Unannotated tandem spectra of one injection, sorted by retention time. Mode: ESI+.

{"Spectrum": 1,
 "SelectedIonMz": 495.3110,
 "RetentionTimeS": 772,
 "masses": [89.059,115.075,123.939,133.084,177.114,267.117,293.209,327.137,337.326,347.114,349.044,393.266,414.325,415.337,437.457,457.373,457.508,486.322],
 "heights": [72,38,40,80,48,36,36,48,40,46,40,36,38,40,54,36,66,100]}

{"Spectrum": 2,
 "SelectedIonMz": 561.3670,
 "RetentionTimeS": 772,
 "masses": [81.031,182.081,225.151,231.096,249.107,275.201,277.177,283.042,316.156,363.188,365.194,379.170,452.325,479.322,480.993,487.304,487.411,489.435,503.266,520.252,521.247,521.386,543.837,561.362],
 "heights": [10,10,15,14,11,12,10,16,11,10,13,23,12,11,42,10,12,11,10,10,15,14,15,100]}

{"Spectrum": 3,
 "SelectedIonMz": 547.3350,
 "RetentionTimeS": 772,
 "masses": [89.058,177.081,205.123,218.147,254.863,258.070,262.928,273.100,283.263,349.230,376.305,376.322,390.155,413.351,423.207,429.085,471.239,489.190,506.340,538.357],
 "heights": [52,44,40,38,42,100,42,42,42,40,48,90,40,50,38,42,50,58,67,54]}

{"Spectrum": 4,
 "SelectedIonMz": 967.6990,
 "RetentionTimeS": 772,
 "masses": [159.140,173.142,215.162,223.075,302.216,459.802,609.383,659.241,669.610,699.367,750.066,852.352,870.578,923.531,933.634,955.994,967.699],
 "heights": [5,3,3,5,2,3,3,3,3,3,3,3,3,3,6,3,100]}

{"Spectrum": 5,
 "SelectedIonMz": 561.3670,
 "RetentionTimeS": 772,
 "masses": [124.077,163.067,199.104,224.134,226.106,233.119,247.192,267.169,305.169,319.234,329.954,351.254,361.318,363.174,380.223,387.245,425.260,426.653,430.773,449.126,479.980,505.349,514.483,532.112,532.363,541.687,543.895,561.359],
 "heights": [23,26,36,23,36,39,26,40,28,95,24,36,30,26,32,25,36,43,23,28,32,26,32,47,26,36,43,100]}

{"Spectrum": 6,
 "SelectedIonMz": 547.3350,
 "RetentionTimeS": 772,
 "masses": [69.071,104.115,159.139,164.927,177.165,247.052,262.149,298.116,376.318,376.328,415.264,431.324,434.972,439.097,445.384,506.305,511.398,529.261,530.076],
 "heights": [35,68,36,33,28,30,52,46,100,37,38,28,38,36,30,57,65,55,41]}

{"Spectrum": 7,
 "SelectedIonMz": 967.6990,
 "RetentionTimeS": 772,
 "masses": [231.138,263.169,439.207,463.353,484.273,532.342,623.142,641.456,675.343,680.247,731.908,736.472,738.109,755.485,780.968,792.540,806.487,885.564,899.910,900.836,927.756,933.598,949.641,950.153,950.722,967.691],
 "heights": [4,3,3,6,4,3,6,2,3,2,2,3,2,10,4,2,5,3,3,2,3,3,3,3,2,100]}

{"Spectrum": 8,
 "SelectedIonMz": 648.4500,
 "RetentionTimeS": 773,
 "masses": [79.064,81.073,117.065,118.093,166.059,175.133,177.113,177.150,181.082,217.081,233.111,318.181,325.307,333.018,415.235,423.213,435.288,494.659,496.447,517.373,554.363,574.432,576.903,599.414,605.432,618.387,620.408,648.456],
 "heights": [22,21,29,21,18,25,31,23,19,21,22,21,20,32,26,20,32,21,21,26,26,21,79,44,22,27,19,100]}

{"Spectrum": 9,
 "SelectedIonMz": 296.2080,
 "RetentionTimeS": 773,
 "masses": [69.071,97.066,116.059,126.975,137.134,192.075,198.120,208.112,213.160,214.824,221.071,237.227,253.109,254.192,256.262,268.114,279.118,281.220],
 "heights": [29,87,61,26,40,39,34,26,29,29,43,30,39,51,100,26,30,47]}

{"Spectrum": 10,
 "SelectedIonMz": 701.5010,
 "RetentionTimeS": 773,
 "masses": [89.057,173.115,177.109,185.109,218.052,265.191,269.108,284.095,371.112,522.476,522.491,523.471,542.404,546.118,548.311,558.248,577.897,585.372,594.981,599.038,613.414,617.466,625.726,629.460,630.324,666.484,686.510,687.389],
 "heights": [25,23,28,30,32,50,22,29,27,100,29,27,23,35,28,25,26,30,41,35,40,39,26,26,27,32,27,23]}

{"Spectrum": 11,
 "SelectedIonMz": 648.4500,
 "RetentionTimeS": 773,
 "masses": [59.046,115.075,117.092,137.104,229.164,233.191,234.168,234.185,242.168,265.064,319.158,359.218,424.212,494.314,534.324,535.215,547.243,576.402,585.492,599.031,605.434,606.372,613.533,619.399,620.357,620.411,630.385,648.444],
 "heights": [10,20,10,11,15,27,9,18,9,9,11,24,9,13,24,26,11,16,12,11,12,8,12,9,9,30,8,100]}

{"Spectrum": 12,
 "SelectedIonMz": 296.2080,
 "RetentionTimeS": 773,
 "masses": [68.059,84.969,95.087,97.071,109.097,119.089,134.055,150.067,172.111,192.068,194.099,195.064,204.883,205.195,210.129,211.128,217.127,224.145,226.159,239.172,240.176,252.086,253.016,254.136,254.182,255.122,256.269,266.193],
 "heights": [86,74,30,36,29,50,33,27,100,27,29,27,32,38,30,32,30,27,27,68,27,36,71,32,33,61,29,33]}

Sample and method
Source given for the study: cover crops
Preparation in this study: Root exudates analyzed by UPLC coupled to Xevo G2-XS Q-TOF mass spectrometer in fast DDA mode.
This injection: material: root exudate
Title: CoverCrop RootExudates LCMS/MS DDA
MassIVE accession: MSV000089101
